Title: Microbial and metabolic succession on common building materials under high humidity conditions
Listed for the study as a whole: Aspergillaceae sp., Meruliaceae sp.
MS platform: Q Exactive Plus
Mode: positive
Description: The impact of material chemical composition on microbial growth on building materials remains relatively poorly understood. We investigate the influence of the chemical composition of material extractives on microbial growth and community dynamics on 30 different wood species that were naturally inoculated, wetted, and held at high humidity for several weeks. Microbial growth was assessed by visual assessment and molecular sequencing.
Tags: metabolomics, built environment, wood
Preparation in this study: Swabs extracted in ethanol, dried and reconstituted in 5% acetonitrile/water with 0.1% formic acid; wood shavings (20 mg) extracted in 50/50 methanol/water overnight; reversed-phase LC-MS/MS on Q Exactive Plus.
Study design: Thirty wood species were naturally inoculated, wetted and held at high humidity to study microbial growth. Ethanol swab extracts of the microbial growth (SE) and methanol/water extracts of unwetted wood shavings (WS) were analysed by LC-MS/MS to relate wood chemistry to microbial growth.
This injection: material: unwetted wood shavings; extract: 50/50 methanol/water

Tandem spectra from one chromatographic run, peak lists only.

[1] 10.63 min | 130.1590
strong (>30%): 113.9635
medium (5-30%): 130.1587 127.9790 115.1513 112.9665 87.0039 77.9986
weak (<5%): 120.1074 118.8457 111.9680 72.9370

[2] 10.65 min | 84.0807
strong (>30%): 84.0805 56.0496

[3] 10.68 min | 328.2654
strong (>30%): 75.0259
medium (5-30%): 304.2296 290.9764 286.2187 117.0728 115.8533 98.9840 93.0364 76.9554 71.9679 69.0926

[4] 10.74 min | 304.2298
strong (>30%): 304.2294 286.2190
medium (5-30%): 300.8664 299.1268 295.8667 294.1724 290.9910 289.3402 287.2218 277.0341 268.3052 259.9532 255.9380 242.2299 75.0259
weak (<5%): 290.9537

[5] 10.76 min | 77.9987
strong (>30%): 63.9978 61.0106
medium (5-30%): 53.9877

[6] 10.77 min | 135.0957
strong (>30%): 73.0646
medium (5-30%): 89.8829 89.0594 68.9968

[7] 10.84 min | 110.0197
strong (>30%): 87.0039 77.9987 72.9370
medium (5-30%): 97.9686 94.0117 90.9475 88.0039 85.0064 82.9963 78.9988 68.9934

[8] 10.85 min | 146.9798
strong (>30%): 123.9641 105.9536
medium (5-30%): 146.9801 133.9597 100.0755 64.9273
weak (<5%): 86.0599

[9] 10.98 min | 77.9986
strong (>30%): 63.9978 61.0105
medium (5-30%): 67.4262 63.4787 60.8502 59.4593

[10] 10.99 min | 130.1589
strong (>30%): 113.9635
medium (5-30%): 130.1588 127.9791 112.9665 87.0039 77.9986
weak (<5%): 111.9681 72.9370 68.9934

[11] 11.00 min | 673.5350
strong (>30%): 117.0728 75.0259
medium (5-30%): 328.2662 304.2301 286.2194 93.0363

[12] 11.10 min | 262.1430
strong (>30%): 262.1433 75.0259
medium (5-30%): 258.1522 126.0157 113.9640 109.0782 93.0364 71.9690 69.0949
weak (<5%): 97.0284 67.9938

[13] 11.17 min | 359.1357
strong (>30%): 163.0749 161.0700
medium (5-30%): 346.1370 316.8714 256.2102 165.1175 146.1265 120.0331 105.0330 75.0259 71.9407 69.9679

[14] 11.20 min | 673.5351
strong (>30%): 117.0729 75.0260
medium (5-30%): 328.2658 304.2295 286.2190 93.0364
weak (<5%): 89.0415

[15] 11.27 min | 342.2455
strong (>30%): 301.1399 75.0259
medium (5-30%): 163.0756 117.0731 105.0333 95.0854
weak (<5%): 268.7672 245.0800 227.9196 141.8890

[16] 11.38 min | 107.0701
strong (>30%): 93.0576

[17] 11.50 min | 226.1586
strong (>30%): 226.1582
medium (5-30%): 222.9070 222.8798 186.2214 181.0491 143.9590 117.9797 99.9690
weak (<5%): 204.0747 201.8662 199.0943 182.0096 139.9878 114.9561 100.9492 99.0026 98.9612 98.0534 65.8808

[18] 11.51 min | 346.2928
strong (>30%): 286.2189 75.0259
medium (5-30%): 304.2295 287.2213 117.0727 93.0364
weak (<5%): 230.2108

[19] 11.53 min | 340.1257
strong (>30%): 299.1089 232.9145 215.8143 195.2291 79.9886 75.0256

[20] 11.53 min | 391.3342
strong (>30%): 149.0230 75.0259
medium (5-30%): 304.2291 286.2194 117.0726

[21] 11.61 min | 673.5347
strong (>30%): 117.0727 75.0259
medium (5-30%): 328.2646 304.2294 286.2190
weak (<5%): 93.0364 89.0416

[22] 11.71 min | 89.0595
strong (>30%): 72.0805 72.0443
medium (5-30%): 70.0650 61.0283

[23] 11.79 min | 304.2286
strong (>30%): 304.2297 286.2192
medium (5-30%): 300.8474 299.1584 295.8768 295.8428 290.9954 290.9610 287.2221 277.0592 277.0265 75.0260
weak (<5%): 300.8823 294.1652 268.2878 242.2290

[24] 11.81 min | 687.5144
strong (>30%): 117.0729 75.0260
medium (5-30%): 328.2666 304.2296 286.2203 93.0363
weak (<5%): 183.1745

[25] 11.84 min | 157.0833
strong (>30%): 157.0834
medium (5-30%): 102.0911 75.0258
weak (<5%): 116.0704 115.9638 97.0280 77.9410 75.0219

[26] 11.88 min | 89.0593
strong (>30%): 72.0441 70.0649
medium (5-30%): 72.0806 60.0807

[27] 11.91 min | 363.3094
strong (>30%): 304.2289 286.2195 75.0260
medium (5-30%): 218.9689 117.0738 62.0615 53.0249

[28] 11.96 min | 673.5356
strong (>30%): 117.0729 75.0260
medium (5-30%): 328.2656 304.2297 286.2193 93.0365

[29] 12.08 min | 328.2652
strong (>30%): 75.0260
medium (5-30%): 304.2304 286.2189 117.0729 93.0365 89.0415

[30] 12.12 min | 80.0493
strong (>30%): 80.0494
medium (5-30%): 78.0026
weak (<5%): 78.0066 76.0366 69.9901

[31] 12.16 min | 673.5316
strong (>30%): 117.0726 75.0259
medium (5-30%): 328.2664 304.2297 286.2182 93.0365

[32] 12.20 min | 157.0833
strong (>30%): 157.0833
medium (5-30%): 102.0912
weak (<5%): 130.0129 106.1096 79.9010 75.0259 62.0419

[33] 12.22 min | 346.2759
strong (>30%): 304.2293 286.2188 75.0259
medium (5-30%): 299.1579 295.8430 290.9965 290.9612 287.2205 277.0617 117.0726 93.0364
weak (<5%): 268.3013 242.2282 71.9683

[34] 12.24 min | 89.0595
strong (>30%): 72.0806 72.0444 70.0651

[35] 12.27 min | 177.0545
strong (>30%): 149.0231
medium (5-30%): 120.0805 89.0594 75.0259

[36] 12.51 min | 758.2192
strong (>30%): 341.0162 299.0607 281.0505 221.0840 149.0446 73.0467
medium (5-30%): 415.0360 359.0266 355.0696 344.9755 342.0175 326.9641 300.0627 285.0081 282.0514 268.9792 239.0933 227.0224 225.0423 209.0114 167.0552 91.0571
weak (<5%): 324.9865 223.0638 150.0449

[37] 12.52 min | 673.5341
strong (>30%): 117.0729 75.0260
medium (5-30%): 328.2659 304.2300 286.2191 93.0365

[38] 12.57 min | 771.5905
strong (>30%): 360.2362 149.0450
medium (5-30%): 441.5360 428.2890 408.9531 395.8428 391.1485 388.3287 386.3382 384.3407 353.6837 347.3279 341.1082 340.3926 335.0912 317.9017 302.0309 292.0943 265.0522 249.0595 138.8743
weak (<5%): 64.9704

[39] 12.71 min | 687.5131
strong (>30%): 117.0729 75.0260
medium (5-30%): 328.2668 304.2314 286.2188 226.1802 93.0365

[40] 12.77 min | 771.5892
strong (>30%): 366.9578 360.2377 353.6991 149.0445
medium (5-30%): 753.5789 733.8735 716.5097 714.9385 680.6522 663.7043 631.6952 586.7619 561.1799 524.3409 451.3823 388.9505 361.2405 354.2451 347.3175 323.9474 283.0049 273.9758 261.2477 253.2327 219.7865 150.8254
weak (<5%): 75.0258

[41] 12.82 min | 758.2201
strong (>30%): 341.0175 299.0615 281.0510 221.0843 149.0448 73.0467
medium (5-30%): 359.0274 355.0687 344.9770 342.0194 326.9660 285.6839 285.0098 282.0515 272.1233 239.0951 227.0227 225.0428 209.0117 167.0553 91.0572
weak (<5%): 267.8252 150.8284

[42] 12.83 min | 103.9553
strong (>30%): 102.0741 60.0806

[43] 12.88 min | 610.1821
strong (>30%): 355.0689 285.0092 281.0508 268.9779 221.0840 149.0448 73.0467
medium (5-30%): 400.9851 356.0698 344.9770 299.0611 286.0102 239.0948 91.0572
weak (<5%): 222.0850

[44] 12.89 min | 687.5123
strong (>30%): 117.0728 75.0259
medium (5-30%): 328.2664 286.2191 226.1808 93.0365
weak (<5%): 304.2294

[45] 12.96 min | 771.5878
strong (>30%): 360.2376 149.0446
medium (5-30%): 719.3377 618.8433 547.1119 534.0639 416.2258 361.2416 353.7011 353.6607 347.3257 341.1214 335.0825 329.2035 328.2679 307.1715 268.0021 261.1375 220.7973
weak (<5%): 271.2447 167.0553

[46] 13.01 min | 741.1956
strong (>30%): 281.0496 149.0447
medium (5-30%): 647.5929 644.1058 624.3627 602.2482 595.1382 574.5472 504.8503 341.0182 299.0608 221.0853 181.8830 143.8530 73.0466 63.9234

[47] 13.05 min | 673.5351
strong (>30%): 117.0729 75.0260
medium (5-30%): 328.2655 304.2299 286.2192 93.0365

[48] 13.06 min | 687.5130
strong (>30%): 117.0730 75.0260
medium (5-30%): 328.2671 286.2201 226.1799
weak (<5%): 304.2278

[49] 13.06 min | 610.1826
strong (>30%): 355.0688 285.0091 281.0506 268.9778 221.0840 149.0447 73.0467
medium (5-30%): 400.9843 356.0695 344.9760 299.0608 286.0095 282.0513 266.9985 239.0945 222.0846 91.0573
weak (<5%): 326.9645 225.0421

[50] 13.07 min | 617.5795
strong (>30%): 360.0672 359.0650 358.0692 288.0088 287.0080
medium (5-30%): 350.2757 289.0053 266.0881 263.7922 223.0837 202.0446 117.0739

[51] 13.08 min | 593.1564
strong (>30%): 285.0094 268.9782 221.0842 73.0467
medium (5-30%): 356.0690 355.0688 299.0620 286.0108 281.0510 239.0941 149.0451 91.0574
